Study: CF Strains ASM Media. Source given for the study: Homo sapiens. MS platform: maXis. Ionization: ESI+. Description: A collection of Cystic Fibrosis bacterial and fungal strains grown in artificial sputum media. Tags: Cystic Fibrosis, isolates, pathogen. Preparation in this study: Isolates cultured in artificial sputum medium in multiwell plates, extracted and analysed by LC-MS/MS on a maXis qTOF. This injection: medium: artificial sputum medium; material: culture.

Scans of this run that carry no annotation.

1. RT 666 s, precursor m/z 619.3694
619.364: 100.0 | 540.004: 63.2 | 477.994: 47.0 | 475.999: 40.0 | 558.017: 35.9 | 415.981: 35.2 | 280.264: 34.9 | 393.962: 34.3 | 262.250: 30.8 | 351.966: 24.8

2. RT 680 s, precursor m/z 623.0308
540.005: 100.0 | 623.035: 84.3 | 393.972: 78.1 | 115.083: 64.8 | 475.992: 40.5 | 369.309: 30.5 | 478.976: 29.3 | 558.018: 25.2 | 369.350: 23.4 | 266.938: 21.0

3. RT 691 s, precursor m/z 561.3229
559.380: 100.0 | 561.324: 77.1 | 299.303: 28.9 | 282.278: 26.1 | 310.308: 23.8 | 559.512: 18.7 | 309.352: 16.2 | 416.421: 15.2 | 558.498: 14.8 | 250.241: 14.6

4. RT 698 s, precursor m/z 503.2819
503.279: 100.0 | 457.273: 26.4 | 399.226: 22.1 | 501.348: 20.5 | 501.472: 17.9 | 323.092: 16.0 | 415.220: 15.7 | 227.083: 14.7 | 501.409: 14.1 | 433.149: 13.3

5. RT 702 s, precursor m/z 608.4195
608.419: 100.0 | 218.085: 5.0 | 371.342: 4.9 | 468.353: 4.5 | 605.393: 4.4 | 367.380: 4.3 | 243.938: 4.3 | 310.318: 4.2 | 282.275: 4.1 | 259.190: 4.1

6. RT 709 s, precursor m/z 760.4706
760.473: 100.0 | 184.070: 25.3 | 216.922: 10.5 | 146.983: 10.3 | 477.314: 10.3 | 326.819: 9.7 | 353.236: 9.6 | 177.138: 9.3 | 221.087: 9.0 | 295.190: 8.7

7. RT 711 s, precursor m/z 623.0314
540.005: 100.0 | 623.027: 82.1 | 620.366: 71.7 | 558.018: 47.8 | 541.004: 39.6 | 477.987: 35.4 | 393.960: 29.9 | 478.987: 28.7 | 171.099: 28.4 | 621.430: 26.9

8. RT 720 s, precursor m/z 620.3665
558.014: 100.0 | 269.937: 90.3 | 620.371: 87.8 | 617.906: 77.3 | 540.006: 70.8 | 372.277: 62.6 | 413.974: 62.6 | 232.986: 60.2 | 477.990: 57.7 | 541.010: 57.7

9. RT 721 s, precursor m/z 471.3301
471.332: 100.0 | 115.962: 13.0 | 411.399: 13.0 | 434.417: 12.4 | 275.964: 11.4 | 141.031: 11.2 | 307.119: 11.2 | 133.098: 10.7 | 291.123: 10.7 | 198.118: 10.3

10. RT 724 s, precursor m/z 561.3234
561.320: 100.0 | 559.382: 40.0 | 559.516: 24.6 | 515.319: 23.3 | 551.882: 12.1 | 204.984: 11.2 | 302.292: 11.2 | 333.167: 9.7 | 336.192: 9.7 | 519.368: 9.5

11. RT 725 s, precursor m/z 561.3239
559.380: 100.0 | 561.326: 100.0 | 515.319: 41.1 | 310.308: 21.4 | 303.056: 17.8 | 513.383: 17.8 | 190.010: 16.5 | 559.513: 16.5 | 415.108: 14.9 | 458.283: 14.4

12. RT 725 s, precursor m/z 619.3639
619.363: 100.0 | 540.008: 40.3 | 331.963: 36.1 | 573.361: 30.3 | 457.978: 28.5 | 475.995: 28.2 | 291.934: 26.4 | 393.962: 24.5 | 304.934: 22.1 | 309.945: 19.7

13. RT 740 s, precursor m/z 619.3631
540.010: 100.0 | 619.364: 60.6 | 477.987: 41.8 | 413.971: 34.7 | 558.019: 32.3 | 125.989: 25.9 | 226.957: 24.8 | 478.096: 24.1 | 351.016: 23.4 | 264.265: 23.0

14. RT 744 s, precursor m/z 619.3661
619.365: 100.0 | 415.971: 94.9 | 540.009: 59.1 | 292.930: 44.9 | 558.027: 40.3 | 354.934: 35.2 | 455.985: 34.1 | 335.271: 33.0 | 617.789: 31.2 | 573.357: 29.5

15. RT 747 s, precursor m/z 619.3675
619.368: 100.0 | 560.493: 39.8 | 334.188: 29.3 | 230.014: 27.2 | 377.401: 26.8 | 475.989: 26.4 | 615.494: 26.0 | 373.978: 25.6 | 535.701: 25.6 | 393.967: 25.2

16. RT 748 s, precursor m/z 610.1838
355.071: 100.0 | 285.008: 59.7 | 299.060: 49.6 | 239.095: 48.5 | 356.071: 47.3 | 147.063: 19.8 | 419.003: 19.8 | 417.027: 19.5 | 167.053: 19.1 | 241.093: 18.7

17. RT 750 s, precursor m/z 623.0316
351.294: 100.0 | 623.029: 89.5 | 115.085: 71.4 | 352.292: 65.8 | 619.367: 56.8 | 561.505: 51.3 | 620.372: 49.2 | 620.585: 38.7 | 171.068: 34.2 | 538.570: 33.2

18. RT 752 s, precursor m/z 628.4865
560.500: 100.0 | 115.084: 46.1 | 561.502: 38.8 | 237.224: 12.4 | 369.305: 11.1 | 387.312: 10.5 | 353.295: 10.4 | 562.502: 9.8 | 625.554: 9.7 | 352.296: 8.7

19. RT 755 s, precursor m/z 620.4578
560.500: 100.0 | 540.003: 61.8 | 561.505: 44.5 | 331.949: 29.2 | 558.016: 29.2 | 618.412: 26.6 | 413.975: 21.5 | 329.960: 20.1 | 573.366: 19.8 | 115.088: 19.6

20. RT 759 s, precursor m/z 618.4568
560.497: 100.0 | 351.964: 80.2 | 558.018: 75.4 | 616.585: 70.7 | 615.564: 66.7 | 393.968: 65.9 | 540.015: 63.5 | 573.355: 63.5 | 240.951: 56.3 | 287.946: 50.8

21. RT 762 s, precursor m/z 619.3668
619.366: 100.0 | 478.002: 44.8 | 540.007: 33.8 | 291.946: 25.4 | 455.990: 25.4 | 537.400: 22.7 | 498.128: 20.7 | 617.585: 20.7 | 226.982: 19.7 | 558.018: 19.7

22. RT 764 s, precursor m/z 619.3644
619.366: 100.0 | 539.999: 53.3 | 477.990: 44.5 | 617.577: 41.7 | 616.563: 29.3 | 580.329: 25.6 | 560.494: 21.8 | 430.283: 19.2 | 446.174: 18.6 | 416.077: 18.3

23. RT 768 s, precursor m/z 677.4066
495.267: 100.0 | 607.390: 86.0 | 551.326: 76.3 | 663.454: 66.1 | 608.392: 36.5 | 677.410: 36.2 | 664.462: 31.2 | 552.337: 19.5 | 496.271: 13.2 | 537.393: 9.9

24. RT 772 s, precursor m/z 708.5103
663.451: 100.0 | 607.389: 98.2 | 551.327: 95.0 | 495.264: 63.9 | 664.454: 41.8 | 608.394: 41.1 | 552.330: 35.0 | 496.270: 30.4 | 609.392: 10.7 | 554.346: 9.6

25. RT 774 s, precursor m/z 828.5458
166.095: 100.0 | 165.111: 39.4 | 167.094: 20.8 | 164.143: 15.4 | 124.089: 13.7 | 663.453: 13.5 | 103.915: 11.5 | 824.538: 11.5 | 660.590: 9.8 | 685.475: 9.2

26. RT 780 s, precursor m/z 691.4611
688.452: 100.0 | 687.440: 49.6 | 689.441: 46.8 | 691.457: 29.4 | 490.314: 19.6 | 309.280: 16.5 | 664.451: 16.5 | 551.337: 16.2 | 241.215: 16.0 | 495.269: 16.0

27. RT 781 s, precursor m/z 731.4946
687.440: 100.0 | 686.440: 66.1 | 688.443: 22.7 | 184.075: 17.2 | 685.443: 11.2 | 87.040: 7.6 | 728.513: 7.2 | 592.557: 7.1 | 138.856: 6.9 | 314.284: 6.7

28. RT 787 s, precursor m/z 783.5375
124.085: 100.0 | 125.086: 25.8 | 216.925: 15.9 | 122.099: 15.1 | 663.464: 15.1 | 124.108: 14.8 | 551.331: 14.8 | 118.120: 14.6 | 99.077: 14.2 | 284.973: 14.2

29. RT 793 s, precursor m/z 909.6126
247.166: 100.0 | 124.086: 37.5 | 248.166: 18.3 | 585.221: 7.7 | 242.283: 6.8 | 286.988: 6.8 | 283.017: 6.5 | 226.948: 5.7 | 125.088: 5.4 | 274.973: 5.4

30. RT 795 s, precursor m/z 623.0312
623.028: 100.0 | 540.007: 77.3 | 331.959: 24.8 | 455.984: 23.6 | 115.084: 20.6 | 351.297: 16.6 | 393.968: 16.0 | 477.992: 13.7 | 210.113: 12.6 | 264.268: 11.8

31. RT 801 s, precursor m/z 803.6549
184.072: 100.0 | 122.102: 11.3 | 278.941: 11.0 | 183.981: 10.6 | 517.852: 10.6 | 663.614: 10.5 | 518.576: 10.3 | 185.077: 10.1 | 614.162: 10.1 | 97.114: 9.6

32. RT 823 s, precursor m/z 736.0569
644.011: 100.0 | 645.007: 19.1 | 640.228: 15.9 | 549.187: 15.3 | 501.299: 15.0 | 544.181: 15.0 | 480.120: 14.6 | 550.487: 14.1 | 464.743: 13.0 | 584.028: 13.0

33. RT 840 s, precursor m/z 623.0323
540.005: 100.0 | 623.031: 77.2 | 477.992: 37.9 | 393.972: 26.2 | 558.019: 19.7 | 415.970: 18.1 | 455.985: 15.5 | 475.991: 13.2 | 413.975: 12.2 | 331.957: 11.1
